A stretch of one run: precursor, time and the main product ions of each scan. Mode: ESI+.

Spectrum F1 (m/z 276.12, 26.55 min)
202.099 9
204.087 12
214.188 10
215.191 11
216.092 12
217.064 20
218.266 9
230.208 16
231.115 11
232.119 22
233.156 9
234.171 11
246.240 10
247.144 9
248.202 11
257.114 14
258.075 100
259.117 12

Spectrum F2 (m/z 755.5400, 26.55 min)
309.231 6
360.296 6
421.061 7
460.275 5
502.991 4
519.222 4
571.363 7
572.397 15
636.909 11
669.620 4
691.238 5
693.247 5
695.374 52
696.408 100
711.230 14
712.143 10
737.432 23
737.963 8

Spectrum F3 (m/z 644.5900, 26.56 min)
249.301 16
289.979 16
314.359 18
379.261 32
468.413 22
472.419 26
491.462 19
545.439 26
559.243 19
565.041 33
601.325 54
607.950 17
609.108 21
614.851 29
626.187 100
626.953 97
627.537 38
629.232 37

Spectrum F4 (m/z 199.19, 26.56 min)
68.912 9
82.990 18
84.021 15
98.057 7
100.049 14
107.038 12
109.063 8
110.047 9
110.891 29
136.019 9
139.069 10
143.114 10
152.939 18
157.117 9
170.941 40
179.173 9
181.048 100
182.180 25

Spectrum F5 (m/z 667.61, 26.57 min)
301.120 11
307.130 10
313.138 9
414.398 9
458.065 14
500.246 9
541.841 16
561.576 9
585.301 11
605.304 18
609.661 9
620.297 12
623.436 21
625.828 11
639.369 21
640.585 10
649.246 100
650.370 26

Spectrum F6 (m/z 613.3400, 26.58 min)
417.505 3
423.422 3
428.297 2
522.974 3
526.435 2
533.957 3
539.149 4
541.508 2
565.577 3
567.044 5
569.343 6
571.901 2
583.337 4
584.266 2
585.226 4
595.135 24
596.190 7
613.336 100

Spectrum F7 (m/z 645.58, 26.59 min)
225.255 13
305.138 8
315.146 7
319.339 7
359.102 9
405.962 8
541.354 7
543.273 8
584.128 9
587.244 13
599.386 7
601.330 19
602.261 11
605.301 14
613.780 8
618.411 14
627.130 100
628.340 19

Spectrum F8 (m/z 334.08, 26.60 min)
162.165 5
205.137 6
224.169 6
272.271 12
274.254 7
275.211 9
287.028 7
288.100 27
289.049 22
290.147 19
291.119 6
291.989 7
297.217 14
305.189 20
306.145 20
315.083 40
316.130 100
317.109 12

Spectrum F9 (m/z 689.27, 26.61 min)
202.074 13
344.363 14
345.340 15
373.218 12
377.210 12
477.315 13
524.572 20
617.600 17
622.162 13
625.137 17
629.310 20
643.308 13
644.988 14
645.746 29
653.820 20
670.386 65
671.305 100
672.238 18

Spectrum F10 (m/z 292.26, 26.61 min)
178.175 4
208.039 4
219.069 100
220.144 4
228.008 3
232.236 6
233.144 4
234.200 4
246.123 13
246.978 8
248.295 8
249.173 4
250.177 5
256.228 4
264.135 10
265.232 6
274.132 52
275.125 19

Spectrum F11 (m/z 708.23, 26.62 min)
231.133 22
324.108 23
334.067 20
335.136 20
351.000 26
454.481 21
496.115 20
575.757 29
618.699 24
627.417 36
646.416 29
661.384 19
664.149 64
672.043 71
678.157 24
680.500 29
689.313 67
690.234 100

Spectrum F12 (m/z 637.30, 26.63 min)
359.259 5
385.257 4
391.354 7
397.161 5
485.359 6
489.747 6
525.309 10
565.326 6
569.389 4
576.982 7
581.083 100
591.215 7
593.236 8
601.447 4
607.306 10
609.336 7
619.058 54
620.054 9

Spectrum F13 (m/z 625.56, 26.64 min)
287.219 10
351.122 9
367.352 17
369.361 10
370.985 10
373.189 100
391.208 38
483.501 10
497.175 14
551.442 10
554.209 15
567.358 13
570.992 11
581.295 15
589.054 20
607.183 67
608.252 27
625.568 41

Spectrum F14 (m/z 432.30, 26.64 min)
305.110 8
331.330 6
333.191 6
335.109 6
360.193 8
367.986 7
374.089 5
386.151 5
388.206 9
389.138 11
390.249 6
391.168 50
396.159 6
403.895 8
409.093 13
413.332 11
414.236 100
415.226 26

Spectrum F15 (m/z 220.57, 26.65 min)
149.916 16
161.069 20
161.971 24
162.945 20
164.110 18
165.018 15
174.050 24
175.056 17
176.097 15
177.142 24
177.944 36
179.137 28
192.036 31
193.083 16
202.043 95
203.093 100
204.052 56
205.016 12

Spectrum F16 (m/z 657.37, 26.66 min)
357.273 15
415.254 14
425.279 9
446.383 13
483.410 12
513.013 24
521.223 15
525.292 17
541.452 23
593.256 11
597.374 12
598.408 15
613.323 36
613.975 14
616.222 11
630.326 24
639.104 100
640.045 29

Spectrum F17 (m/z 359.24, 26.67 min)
125.051 7
187.887 7
288.243 6
299.051 9
301.161 6
313.148 13
314.231 28
315.190 26
316.074 14
317.098 8
318.062 8
323.021 12
329.041 7
331.227 18
332.112 9
340.243 16
341.104 100
342.137 54

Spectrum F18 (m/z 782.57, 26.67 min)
384.241 49
393.406 31
411.462 38
521.136 46
552.428 28
584.362 41
633.304 46
644.280 56
674.849 36
723.147 45
723.717 33
731.460 40
736.285 44
738.623 33
746.359 54
753.135 29
764.193 100
765.196 87

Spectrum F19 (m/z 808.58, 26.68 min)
346.298 7
377.305 9
439.398 8
442.519 14
447.406 9
449.979 10
454.958 12
485.127 8
566.335 12
624.154 9
635.973 6
740.844 11
748.264 6
763.984 6
764.490 14
772.216 14
790.429 38
808.576 100

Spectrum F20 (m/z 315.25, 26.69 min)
185.018 18
241.052 100
258.940 11
268.996 4
271.025 3
272.957 3
287.059 4
297.018 18
298.109 6

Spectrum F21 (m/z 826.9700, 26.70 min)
379.386 31
419.150 34
449.308 24
450.888 27
461.342 30
502.420 27
512.519 27
569.380 29
608.165 28
695.238 39
761.076 26
765.429 25
780.935 73
782.236 39
791.388 46
795.265 74
808.246 100
809.169 72

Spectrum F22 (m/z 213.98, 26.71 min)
94.026 7
125.120 9
126.089 8
140.110 8
155.100 7
157.084 9
158.010 49
168.097 34
169.053 9
171.113 22
172.042 23
172.888 100
184.146 7
185.127 30
186.118 28
195.033 32
196.174 48
197.212 22

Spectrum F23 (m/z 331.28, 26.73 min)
288.154 3
303.137 4
313.233 100
314.009 7

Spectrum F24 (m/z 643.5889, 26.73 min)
329.168 27
378.975 38
453.210 33
459.114 25
497.455 21
524.219 34
537.176 42
545.461 25
562.163 32
582.475 21
583.654 32
597.444 30
599.256 99
600.192 65
615.919 25
624.973 100
625.528 70
626.293 86

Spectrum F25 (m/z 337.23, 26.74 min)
254.104 7
265.049 7
273.254 8
278.176 10
281.023 9
290.126 7
291.030 14
292.060 9
293.064 15
294.203 12
295.077 7
301.273 12
308.176 8
309.138 14
310.134 6
318.128 15
319.127 100
320.078 22

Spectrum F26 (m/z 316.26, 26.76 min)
185.035 11
186.035 12
241.114 29
242.127 100
260.077 11
298.211 4

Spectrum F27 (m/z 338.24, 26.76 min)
180.074 8
211.162 11
250.062 8
267.099 7
278.170 8
279.122 11
281.108 7
292.079 16
293.180 10
294.260 34
295.083 7
296.059 13
302.079 17
310.165 27
320.120 100
321.071 40
323.024 11
324.152 13

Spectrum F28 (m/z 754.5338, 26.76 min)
571.369 17
695.320 100
696.193 3
717.986 5
736.324 5

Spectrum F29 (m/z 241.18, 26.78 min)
167.016 6
182.178 3
185.014 100
196.080 4
196.969 4
199.021 6
213.102 9
223.035 28
224.146 7

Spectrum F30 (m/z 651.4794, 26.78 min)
327.032 4
337.165 100
398.823 5
437.242 4
445.041 4
513.557 5
521.497 4
535.010 10
537.294 4
569.454 4
590.291 5
603.297 4
606.201 4
607.252 11
610.407 3
621.312 4
622.478 3
633.237 26

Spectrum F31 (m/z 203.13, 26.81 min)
161.102 7
162.126 4
175.026 15
185.020 100
186.012 7
188.143 12

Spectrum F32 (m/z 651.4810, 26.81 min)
323.947 14
326.080 19
337.378 50
338.179 51
388.230 12
402.281 15
474.220 14
508.978 26
521.240 19
532.314 13
548.413 27
572.033 12
592.191 13
594.316 17
609.081 28
623.997 15
634.315 100
635.221 68

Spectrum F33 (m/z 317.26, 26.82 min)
184.973 6
186.056 12
187.009 9
241.195 14
242.090 37
243.017 100
260.266 4
261.150 11
271.145 5
273.164 4
275.195 3
281.156 3
299.137 26
300.279 5

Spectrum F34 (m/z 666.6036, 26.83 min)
373.267 13
449.841 15
491.152 17
521.046 30
539.642 12
541.179 12
546.433 11
570.361 11
587.290 15
602.410 17
605.407 20
607.167 19
619.929 18
622.349 16
635.317 11
638.521 11
648.347 100
649.159 52

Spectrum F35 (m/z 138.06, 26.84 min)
55.945 4
68.921 18
82.004 19
93.071 6
95.095 7
96.021 100
96.882 54
110.061 36
111.065 15
119.943 20
121.056 24

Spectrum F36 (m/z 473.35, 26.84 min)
319.145 4
348.167 3
388.102 4
393.270 6
409.140 6
412.005 4
413.274 100
413.798 5
428.233 4
429.315 6
430.323 11
431.293 100
437.209 8
438.188 6
445.259 4
446.408 3
455.181 38
456.218 13

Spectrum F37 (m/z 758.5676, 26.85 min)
408.275 43
443.936 51
481.278 58
503.471 39
556.522 36
569.134 35
572.465 32
660.039 63
677.320 32
678.238 33
698.223 32
700.242 46
714.236 79
722.410 65
722.965 41
730.509 71
740.017 100
741.282 32

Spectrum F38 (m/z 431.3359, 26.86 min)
264.160 3
319.157 3
349.228 4
351.272 3
369.037 4
371.416 3
372.232 4
385.156 7
386.198 3
387.226 15
389.193 5
395.349 6
403.280 6
404.144 3
413.215 100
414.291 14

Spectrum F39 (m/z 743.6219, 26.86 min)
361.988 14
407.081 28
513.321 13
521.224 12
619.231 15
628.588 13
634.665 15
653.621 19
661.510 12
682.345 16
682.873 20
683.577 15
698.340 21
699.449 35
707.043 45
715.216 12
725.277 100
726.409 16

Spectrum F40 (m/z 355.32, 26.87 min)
267.155 4
282.155 4
283.132 4
284.289 5
295.269 9
296.263 10
309.157 9
310.140 8
311.295 9
312.141 8
313.174 100
314.186 98
325.094 4
327.164 11
331.017 43
332.031 32
337.078 50
338.112 24

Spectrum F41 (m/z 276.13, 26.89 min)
190.081 7
202.142 7
204.130 7
216.227 12
217.135 12
218.123 8
220.030 7
230.092 25
231.224 12
232.125 15
234.139 19
240.284 10
244.147 7
246.261 8
248.266 18
257.199 12
258.126 100
259.067 16

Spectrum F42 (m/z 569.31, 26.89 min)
367.134 13
379.242 15
507.531 19
508.213 17
509.076 14
510.207 17
511.294 28
524.575 17
525.247 45
526.414 25
533.256 17
539.208 16
540.348 16
542.439 14
549.701 13
550.405 33
551.163 100
551.968 33

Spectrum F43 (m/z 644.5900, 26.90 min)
310.327 16
333.184 11
359.194 12
378.207 14
449.207 13
483.318 12
514.266 12
540.366 10
585.079 19
585.638 17
593.925 10
599.889 14
601.436 30
616.239 15
616.746 27
626.330 100
627.327 50
635.294 10

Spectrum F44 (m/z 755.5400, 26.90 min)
385.015 6
454.120 7
478.216 11
507.173 6
535.044 12
538.274 6
568.227 6
572.427 28
595.171 6
635.678 8
640.234 7
695.183 45
696.224 100
696.750 37
719.315 21
724.972 7
737.394 41
738.280 18

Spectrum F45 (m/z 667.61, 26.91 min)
245.127 16
342.929 14
371.207 13
456.295 12
469.430 15
491.424 20
507.338 28
552.895 15
585.192 18
593.216 13
606.483 16
621.476 41
623.353 13
626.402 20
631.260 36
639.416 14
649.234 100
650.365 33

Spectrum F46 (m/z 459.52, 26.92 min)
229.046 9
350.375 9
395.088 10
397.169 10
399.247 9
400.268 6
401.462 10
413.227 27
414.321 8
415.267 23
416.142 24
423.280 12
427.086 7
431.254 14
432.249 18
441.167 100
442.131 56
444.147 7

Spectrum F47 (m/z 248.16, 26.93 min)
124.990 6
162.208 8
164.119 6
188.187 16
189.042 17
190.246 13
192.066 7
202.029 18
203.092 10
205.195 11
206.102 28
207.099 7
212.226 9
217.059 9
220.082 24
230.074 100
231.051 35
233.125 14

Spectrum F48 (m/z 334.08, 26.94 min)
262.214 11
270.964 11
272.035 10
273.132 9
274.135 12
287.257 11
288.059 24
289.181 21
290.138 16
292.206 10
298.308 11
304.212 16
305.066 14
306.163 27
307.012 10
315.233 46
316.187 100
317.020 16

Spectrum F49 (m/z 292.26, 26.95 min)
178.218 5
192.145 4
204.092 5
205.128 4
219.184 100
220.247 5
222.159 5
232.173 7
233.180 6
234.112 5
236.097 4
246.003 13
247.174 5
248.018 8
264.044 14
265.094 7
274.018 50
275.144 31

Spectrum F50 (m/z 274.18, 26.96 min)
202.126 7
212.103 6
214.154 16
215.049 9
216.249 9
218.262 10
228.156 17
229.243 8
230.128 11
232.229 12
233.146 6
244.113 5
245.230 5
246.197 17
256.079 67
257.002 16
259.306 6
274.184 100

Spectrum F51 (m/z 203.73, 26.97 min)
126.007 58
138.066 12
144.888 10
146.039 10
148.157 11
158.155 10
160.079 9
161.057 19
161.955 28
163.002 9
167.989 22
175.018 35
175.964 27
184.994 49
185.991 100
187.159 19
187.974 19
189.209 13

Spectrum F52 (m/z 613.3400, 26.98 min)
466.243 12
476.808 8
485.139 15
505.424 10
511.077 9
515.223 9
533.823 8
541.625 10
551.992 10
567.646 9
569.209 11
570.133 12
577.102 14
582.041 10
583.178 11
586.027 10
595.155 100
596.184 22

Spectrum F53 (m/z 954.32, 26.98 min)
373.253 38
403.226 48
567.256 35
594.931 41
619.286 65
639.238 61
655.579 53
712.198 42
817.488 32
857.591 46
872.643 65
874.444 83
879.360 100
893.309 55
907.409 72
909.711 52
915.789 30
935.280 78

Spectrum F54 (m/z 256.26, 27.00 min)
87.921 79
101.950 54
116.039 32
129.967 16
186.225 24
196.226 19
196.991 22
198.102 16
200.107 21
210.175 15
212.137 34
213.057 40
214.142 52
215.096 29
228.030 56
229.141 40
238.099 100
239.088 52

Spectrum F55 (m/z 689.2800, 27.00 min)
338.178 27
400.108 30
426.786 24
454.065 23
459.157 22
499.202 24
588.408 39
616.640 24
643.078 31
644.367 23
645.190 72
648.332 25
653.263 65
657.471 23
659.282 28
670.316 56
671.211 100
680.811 23

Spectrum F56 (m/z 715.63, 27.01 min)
336.302 22
345.195 24
383.425 19
419.331 22
431.334 33
479.266 29
525.365 26
569.580 25
595.500 28
643.414 37
657.372 100
671.337 73
679.315 33
685.194 21
697.242 64
697.790 31
698.354 44
706.701 19

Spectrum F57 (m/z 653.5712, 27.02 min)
332.916 5
345.147 5
363.428 5
383.465 12
557.047 8
564.598 6
573.768 6
594.064 5
607.191 6
609.285 27
610.401 21
615.879 5
617.030 6
617.714 10
623.125 5
635.161 41
636.213 16
653.567 100

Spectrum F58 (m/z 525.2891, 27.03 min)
359.221 9
438.270 16
441.055 9
443.390 9
464.219 14
465.039 15
467.340 10
479.156 18
480.219 18
481.306 24
482.256 21
489.257 19
490.327 8
495.335 12
497.217 10
506.343 28
507.233 100
508.096 26

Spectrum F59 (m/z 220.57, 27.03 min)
149.099 11
150.102 9
161.054 15
162.102 9
163.077 11
164.155 21
174.158 16
175.122 12
176.012 23
176.992 12
178.089 19
179.106 24
190.141 17
192.135 25
193.156 18
202.071 100
203.149 95
204.037 30

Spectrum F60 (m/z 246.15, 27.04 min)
147.901 7
187.082 16
188.119 20
190.052 21
200.180 19
201.079 10
202.212 8
203.149 9
204.094 23
213.906 6
215.043 15
216.271 12
217.159 7
218.087 28
228.094 100
229.138 27
230.087 10
231.193 14

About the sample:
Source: Ircinia campana
MS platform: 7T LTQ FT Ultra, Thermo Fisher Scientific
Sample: material: seawater dissolved organic matter extract; treatment: inhalant reef water; setting: near-shore hard bottom reef; method: reverse phase LC, positive ESI, FT-ICR
Project: MetaboLights MTBLS281 - GNPS Sponge exhalent seawater contains a unique chemical profile of dissolved organic matter
MassIVE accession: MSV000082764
